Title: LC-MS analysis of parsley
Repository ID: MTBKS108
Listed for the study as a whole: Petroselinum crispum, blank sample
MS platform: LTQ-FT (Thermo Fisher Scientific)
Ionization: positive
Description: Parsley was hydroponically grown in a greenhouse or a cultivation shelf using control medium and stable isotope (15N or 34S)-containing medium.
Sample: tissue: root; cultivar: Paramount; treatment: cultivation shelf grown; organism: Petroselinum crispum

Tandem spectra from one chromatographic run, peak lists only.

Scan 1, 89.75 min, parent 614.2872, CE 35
major: m/z 393.0577,555.2667,595.5132,596.5252
minor: m/z 221.2263,222.9342,285.2179,293.0250,325.2598,354.2855,383.1379,415.1751,445.6890,447.4537,459.7476,467.4442,480.8692,507.1467,525.4411,533.2250,537.4386,539.5123,544.8026,545.7540,550.0544,554.3983,555.8687,565.6771,567.4678,568.3574,578.5706,579.3636,582.6248,597.4419,599.3641,607.5820

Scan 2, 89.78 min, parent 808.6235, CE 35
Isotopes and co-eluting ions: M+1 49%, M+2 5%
major: m/z 496.4679,497.5324
minor: m/z 313.3409,419.3823,420.4951,791.6288

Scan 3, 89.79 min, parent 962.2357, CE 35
major: m/z 589.5748,943.7906,944.5678
minor: m/z 419.8146,460.7505,536.1677,539.4907,561.6314,578.3893,579.3698,611.8602,617.6365,630.5591,648.2839,650.5056,678.6397,685.6455,710.7643,719.6642,733.7628,749.3763,778.3493,800.4987,818.3719,832.8592,840.2160,871.9312,898.6445,902.0890,915.5457,916.8043,918.4446,921.7227,925.7927,932.6921,938.8191

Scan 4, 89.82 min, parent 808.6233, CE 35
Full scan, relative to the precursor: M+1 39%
major: m/z 496.5012,497.4715
minor: m/z 313.2933,419.3525,420.4691,478.4522,790.9929

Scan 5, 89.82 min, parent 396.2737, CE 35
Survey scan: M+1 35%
major: m/z 259.1494,277.2264,342.9831,377.7538,379.1986
minor: m/z 130.8989,139.1041,145.0773,157.1541,158.9576,160.9818,171.0936,177.2279,180.1356,186.1325,187.1364,203.0529,222.2081,223.1261,245.0570,251.1981,267.2572,270.2979,295.1865,313.3603,328.1073,335.0508,336.3347,338.3297,349.4271,350.2661,353.3210,355.1957,360.3638,360.9844,367.9550

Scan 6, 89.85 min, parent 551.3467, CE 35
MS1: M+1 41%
major: m/z 404.3617,417.3152
minor: m/z 236.8908,255.2354,269.1042,291.2504,337.2226,349.2962,357.4358,365.9875,367.3849,377.1314,395.0604,403.3486,406.2875,419.0082,421.1570,422.2682,423.3616,439.2510,448.7760,477.3237,482.0269,487.3731,489.2190,490.9025,493.2075,505.1209,506.3745,515.4647,519.4746,521.2114,532.7935,533.5842,534.2587,541.4255

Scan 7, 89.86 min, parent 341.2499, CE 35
major: m/z 323.2729
minor: m/z 121.0553,172.9105,247.2918,299.3595,305.2659,313.3488

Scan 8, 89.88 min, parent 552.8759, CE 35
major: m/z 405.3705,417.2439,418.3506,534.4017,535.3842
minor: m/z 203.8619,209.1944,249.0833,282.1399,284.2743,325.2845,365.2622,376.0129,380.3066,393.3969,395.3237,396.2344,404.3644,407.3182,423.3997,442.9541,465.4357,477.4980,491.9599,492.9616,496.4968,506.2783,508.8079,511.5648,516.4236,517.1731,522.9118,524.7740,529.6022,537.7380,543.7663

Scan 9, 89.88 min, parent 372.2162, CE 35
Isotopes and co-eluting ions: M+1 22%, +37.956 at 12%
major: m/z 184.0327
minor: m/z 114.0312,129.9926,141.9575,143.0421,185.0667,313.1925,355.3435,356.3184

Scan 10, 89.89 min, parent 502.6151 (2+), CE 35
major: m/z 438.9998,466.8002,484.3960,485.3760
minor: m/z 225.7965,255.0319,258.3328,279.4965,298.3513,319.3782,320.6890,324.2840,329.3750,336.1930,360.4285,369.3535,373.4685,374.3300,375.1422,383.3217,385.4059,416.2853,430.7480,437.0013,442.0443,443.2500,445.2868,453.1230,458.4754,459.4021,462.3274,470.5358,471.5213,474.7668,493.2110,692.8697

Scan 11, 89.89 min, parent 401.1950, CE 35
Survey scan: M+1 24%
major: m/z 123.0218,168.9267
minor: m/z 145.1087,151.0070,155.1074,157.1075,167.0475,175.0754,183.0215,184.9158,187.1073,195.0923,199.0931,201.0814,211.0597,212.9097,215.1897,224.9051,229.1573,239.2258,255.1963,263.1796,271.2775,283.1691,299.0715,301.1746,303.2119,313.3427,317.1950,327.2378,331.1362,339.2949,340.2387,341.2638,355.2867,383.2885

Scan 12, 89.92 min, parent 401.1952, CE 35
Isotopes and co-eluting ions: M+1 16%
major: m/z 123.0501,168.9882,383.2477
minor: m/z 138.9345,141.0232,151.0571,152.9664,155.1522,156.9868,167.0817,174.9279,185.0598,195.1506,197.1834,209.0007,213.0638,215.1946,225.0788,227.1915,229.1718,241.0800,243.1621,253.1831,255.1473,271.2330,283.3013,301.2544,303.1626,313.3374,317.2794,327.2103,331.1094,339.2143,341.3391,382.4455,391.9786

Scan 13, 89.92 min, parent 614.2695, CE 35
major: m/z 595.3755,596.3802,597.5217
minor: m/z 175.0296,221.0429,234.9297,238.0401,253.3101,293.2505,309.0916,351.3271,367.2471,381.3397,404.8348,409.3479,435.3798,441.2873,445.2145,452.4096,467.2776,468.4535,482.2501,483.3173,485.2508,505.2905,526.3203,539.5672,541.9143,550.0255,553.5914,554.7297,564.5612,567.6232,578.6650,581.4261,590.9794

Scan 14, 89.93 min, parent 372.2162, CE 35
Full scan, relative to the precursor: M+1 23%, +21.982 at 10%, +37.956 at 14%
major: m/z 184.0303,185.0398
minor: m/z 114.0400,141.9396,143.0218,313.3702,329.1592,354.3191,355.3186,356.2421

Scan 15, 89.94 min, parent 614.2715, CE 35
major: m/z 367.3626,483.4570,553.4542,581.3007,595.4505,596.4637
minor: m/z 253.2303,311.3029,337.0096,341.3725,343.0919,346.1995,369.2631,380.2116,381.2512,425.7701,427.0834,433.1621,438.8885,471.4652,486.0945,493.4742,526.2714,528.0692,539.5699,549.9799,555.3452,559.9822,567.5635,568.6536,569.6684,570.5498,577.6602,578.5543,585.4819,597.5698

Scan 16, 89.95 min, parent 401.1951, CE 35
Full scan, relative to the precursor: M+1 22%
major: m/z 122.9761,168.9454
minor: m/z 140.9830,151.0431,153.0316,154.9983,157.0121,167.0540,174.9429,184.9922,187.1310,195.1517,199.0661,211.1729,212.9602,215.1031,225.1438,227.0138,229.1960,243.1394,253.0577,255.2070,263.1366,271.0931,283.2892,285.1915,295.3350,301.1931,303.1122,311.2316,313.1572,317.2211,331.1646,339.2567,341.3188,383.3222

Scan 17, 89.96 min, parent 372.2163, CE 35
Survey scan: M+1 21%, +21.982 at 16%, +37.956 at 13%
major: m/z 184.0028
minor: m/z 113.9457,141.9777,185.0933,354.3150,355.3466

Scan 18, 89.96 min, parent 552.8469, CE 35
major: m/z 405.3826,417.2479,418.3147,534.4293,535.3961
minor: m/z 293.2496,313.3513,363.2830,365.3310,381.2573,392.6837,396.4468,403.3662,423.2043,431.0283,438.0825,438.8512,451.2952,453.1108,454.1475,457.4275,463.4813,464.9832,467.1517,472.4260,479.2905,492.3480,493.2845,494.4606,495.3212,502.9595,506.3116,508.4753,521.4343,524.2857,543.4364

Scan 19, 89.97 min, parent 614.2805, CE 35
major: m/z 511.7141,553.3304,595.4860,596.5585
minor: m/z 226.1646,255.2878,311.3532,350.7280,367.1111,374.7558,375.4312,376.7333,381.3518,387.3379,391.2111,397.4659,404.7648,415.6954,423.3837,424.1931,424.9922,428.4437,441.4831,447.3177,459.2678,459.9261,507.3361,531.8327,539.3583,541.6640,547.4278,560.4212,568.4982,570.0399,585.5927,597.6006

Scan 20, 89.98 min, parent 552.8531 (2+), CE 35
major: m/z 405.4139,417.4302,418.3562,493.4223,534.3270,535.2739
minor: m/z 253.0186,281.8250,301.0397,334.3353,349.1547,380.3950,381.1659,383.1541,393.4349,395.3568,404.5435,421.5398,423.3859,424.4728,434.3403,435.1872,461.5819,465.4974,477.4715,490.0922,492.4380,494.6000,495.3788,496.3557,505.5300,506.4912,507.5237,509.4841,523.5196,533.4850

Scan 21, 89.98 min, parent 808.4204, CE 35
major: m/z 496.5086,790.3747
minor: m/z 313.3886,419.4508,437.3719,478.4761,483.4869,643.5214,661.3578,679.1652,715.5130

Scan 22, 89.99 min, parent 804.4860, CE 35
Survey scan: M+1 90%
major: m/z 787.3442
minor: m/z 265.2342,299.1638,309.2359,373.2990,397.2194,401.2601,417.0171,463.3469,505.5000,552.4238,591.3428,595.3427,622.1890,625.6301,637.4395,675.3187,683.2639,698.9876,743.4362,760.7914,785.6934

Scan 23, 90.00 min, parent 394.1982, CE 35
major: m/z 152.0301,256.1426,348.2939,366.3185,375.2857,376.2907
minor: m/z 165.0801,209.1971,221.1322,226.1158,245.1364,249.2380,258.9425,265.1088,268.0139,271.2289,274.3014,277.2583,282.1619,291.0193,302.2928,304.3128,309.2186,332.3004,333.3177,334.3858,335.1490,336.1633,347.2453,350.2659,353.4000,357.2466,362.3401,370.7830,377.4380,384.8384

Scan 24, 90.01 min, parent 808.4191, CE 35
major: m/z 496.5461,790.4271
minor: m/z 419.3489,558.4119,643.5012,660.8862,661.5456,715.4479,733.6197,789.7617

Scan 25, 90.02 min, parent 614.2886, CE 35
major: m/z 595.5142,596.4308
minor: m/z 184.9663,223.1497,246.1042,285.1258,309.2083,311.1988,335.7019,337.0491,369.3508,425.3025,428.2972,430.2587,453.4776,479.3289,481.3895,483.5817,485.2376,507.4275,523.6781,532.3166,534.4295,539.2996,540.3428,547.9635,551.3655,553.7490,557.7809,563.6247,567.3558,568.6931,571.7333,577.0208,582.1319,597.3008

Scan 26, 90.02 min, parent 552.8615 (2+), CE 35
major: m/z 405.2443,417.2878,418.3483,534.3030,535.3505
minor: m/z 277.1595,286.4093,292.8500,296.0463,309.1226,332.0562,335.1015,347.3129,355.4493,367.3565,403.4382,404.5965,411.3030,451.0300,464.2871,465.3992,476.0531,477.2214,490.3325,491.4035,492.3991,493.4417,495.1708,503.4874,507.3635,508.3136,509.4447,516.9009,521.4352,525.0634,537.5988

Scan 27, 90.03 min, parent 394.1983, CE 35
major: m/z 151.9648,256.1343,335.2306,348.2870,366.3368,376.4109
minor: m/z 123.1294,143.1601,155.0944,164.0165,195.2343,203.1470,225.1141,242.8667,254.2433,265.1856,267.2067,287.1328,293.1513,295.2236,298.7164,302.3190,304.3001,308.3371,309.9470,320.3253,327.8907,333.3052,334.1850,336.0019,347.3865,357.1294,358.3623,364.1476,367.2024,384.7918

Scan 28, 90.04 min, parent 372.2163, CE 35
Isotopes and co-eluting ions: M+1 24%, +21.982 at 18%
major: m/z 184.0338
minor: m/z 113.9483,141.9519

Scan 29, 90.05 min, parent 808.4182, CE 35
major: m/z 496.5302,790.4249
minor: m/z 313.3137,419.4463,437.3751,463.4639,478.4692,483.3849,517.5428,643.4484,661.2556,679.3751,715.4599,733.4373,746.6279,772.4050,789.7454

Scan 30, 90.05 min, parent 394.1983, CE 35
major: m/z 151.9839,256.1061,302.2711,335.3568,347.2515,348.2914,366.3055,375.3728,376.3767
minor: m/z 163.9913,169.0291,178.0372,223.1046,224.0235,226.2304,234.1525,248.9732,259.1318,265.1389,279.3292,295.3602,305.2107,307.3276,308.3452,309.2145,319.0971,321.2180,333.2933,334.3104,336.3068,352.2650,353.2021,354.2145,362.0346,365.4286,377.1728

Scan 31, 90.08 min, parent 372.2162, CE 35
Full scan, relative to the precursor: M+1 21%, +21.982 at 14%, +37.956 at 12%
major: m/z 184.0238
minor: m/z 114.0460,142.0347

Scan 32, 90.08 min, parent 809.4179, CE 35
major: m/z 496.4543,790.3845,791.4451
minor: m/z 257.2791,274.0980,308.1301,313.3118,375.3137,419.3511,420.4667,463.3660,483.5494,497.5570,515.4966,558.4407,612.4739,643.3015,644.2817,661.3658,662.3004,679.2410,715.4955,716.6340,733.4548,772.4128

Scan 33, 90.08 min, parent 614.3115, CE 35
major: m/z 577.7969,595.3638,596.3344,597.4825
minor: m/z 279.1779,293.3290,301.0451,347.3240,350.3992,363.0320,381.0536,393.1639,405.2805,423.3815,424.8666,429.3179,439.3380,441.2685,459.2797,469.4854,471.5003,476.2503,485.3527,507.3865,509.3603,513.7986,519.9191,533.2344,539.5021,541.3624,550.7256,565.3753,567.5621,570.3997,578.6064,592.9598

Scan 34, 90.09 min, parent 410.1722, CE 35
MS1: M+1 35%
major: m/z 351.2340,378.2950,391.3191,392.2993
minor: m/z 182.0059,195.1273,222.9349,229.2484,237.1599,251.2315,277.2158,279.0033,283.9769,291.0669,307.0752,308.2684,311.2649,312.2623,315.1818,322.3148,334.2166,335.1995,349.3653,352.3087,360.3069,365.3149,366.4023,368.1926,368.9104,373.2859,377.2635,380.4707,381.1513,382.1174,389.9291,393.4423

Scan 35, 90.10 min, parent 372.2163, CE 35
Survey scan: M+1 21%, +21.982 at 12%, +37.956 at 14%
major: m/z 183.9908
minor: m/z 113.9842,142.0399

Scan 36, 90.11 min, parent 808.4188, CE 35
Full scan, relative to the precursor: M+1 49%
major: m/z 496.4779,790.4259,791.4288
minor: m/z 313.3194,419.3915,479.5267,483.4207,497.5615,515.4174,612.6509,643.4083,644.3376,661.2552,662.2988,679.1863,715.4581,716.6047,733.4058,746.7289,772.2827

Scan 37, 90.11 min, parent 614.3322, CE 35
major: m/z 441.3091,567.4737,582.4329,595.4500,596.3549,597.0845
minor: m/z 271.9572,315.2143,325.2542,326.3039,331.1685,385.4581,391.0673,413.6903,449.3169,454.2332,468.4897,479.4182,480.7376,483.3741,486.6794,522.7970,525.1062,541.9608,550.3574,552.9597,553.7628,554.5257,555.6035,564.8791,569.5621,571.6606,578.6210,585.7092,591.4191,604.5059

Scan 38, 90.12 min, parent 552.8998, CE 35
major: m/z 405.3294,417.2098,418.2735,493.2947,506.6958,517.2114,534.4644,535.4689
minor: m/z 307.2246,313.3326,339.2576,340.7394,403.2883,404.4607,406.4938,409.3118,451.2092,452.2601,453.4057,465.4626,479.4354,483.3188,486.3585,489.3395,492.3339,494.2404,495.6555,496.5331,497.4278,507.5342,508.5647,512.2986,519.8578,520.9813,521.6404,524.6451

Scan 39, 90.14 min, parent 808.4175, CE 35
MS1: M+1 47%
major: m/z 496.4775,790.4062,791.4940
minor: m/z 313.3346,419.4025,455.3702,483.4777,497.5320,515.4621,540.4821,643.4299,644.4779,661.3262,662.3236,679.2722,715.4788,716.5592,733.3643,746.5796,772.3835

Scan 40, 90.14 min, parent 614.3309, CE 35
major: m/z 595.4258,596.4609
minor: m/z 242.9728,253.0745,269.0652,303.8932,323.3430,337.2589,353.2938,371.3029,381.3073,405.3439,415.3866,425.2341,440.4665,468.5079,469.3735,483.7165,484.4227,514.5519,519.7205,545.2876,550.5590,552.4291,553.4943,556.0596,557.6700,565.5836,567.4130,568.3430,570.5054,572.5272,578.3802,582.7600,586.5934,597.5952
